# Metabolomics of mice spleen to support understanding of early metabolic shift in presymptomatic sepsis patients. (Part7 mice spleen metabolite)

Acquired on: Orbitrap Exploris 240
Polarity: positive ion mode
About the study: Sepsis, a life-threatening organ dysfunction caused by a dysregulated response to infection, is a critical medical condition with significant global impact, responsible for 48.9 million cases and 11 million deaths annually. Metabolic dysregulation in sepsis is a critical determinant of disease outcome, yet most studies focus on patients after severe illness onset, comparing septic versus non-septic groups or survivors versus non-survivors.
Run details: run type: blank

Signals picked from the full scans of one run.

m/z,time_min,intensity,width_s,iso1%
96.982,0.16,2.1e5,35,-
98.980,0.16,1.0e5,28,-
131.950,0.16,2.9e4,25,-
81.954,0.17,2.0e5,32,-
171.033,0.17,2.6e4,18,-
81.053,0.17,2.5e4,21,-
243.123,0.17,2.5e4,75,-
99.964,0.19,4.4e4,38,-
172.033,0.19,2.6e4,23,-
97.966,0.20,9.1e4,33,-
403.860,0.20,8.5e4,20,26
167.972,0.20,2.9e4,29,-
173.029,0.21,2.4e5,24,-
401.865,0.21,3.0e4,17,-
416.844,0.21,2.9e4,21,-
204.089,0.23,2.5e4,77,-
160.013,0.26,5.7e4,31,-
415.845,0.26,5.2e4,22,-
446.852,0.26,3.9e4,28,-
99.044,0.26,2.7e4,80,-
417.840,0.27,1.5e5,28,-
158.017,0.27,8.1e4,30,-
448.846,0.27,3.6e4,34,-
435.814,0.27,3.6e4,31,-
433.818,0.28,8.6e4,31,-
430.823,0.28,7.7e4,37,-
157.018,0.29,8.3e4,28,-
476.816,0.29,3.0e4,17,-
398.805,0.30,4.6e4,51,-
117.055,0.30,2.5e4,55,-
429.824,0.33,1.2e5,33,-
271.909,0.34,3.3e4,31,-
418.840,0.34,2.9e4,21,-
127.087,0.34,2.8e4,71,-
258.901,0.35,8.6e4,47,-
400.800,0.36,1.9e5,51,19
399.804,0.36,3.9e4,52,-
416.816,0.36,2.9e4,50,-
432.820,0.37,9.7e4,33,-
114.066,0.37,7.3e4,65,-
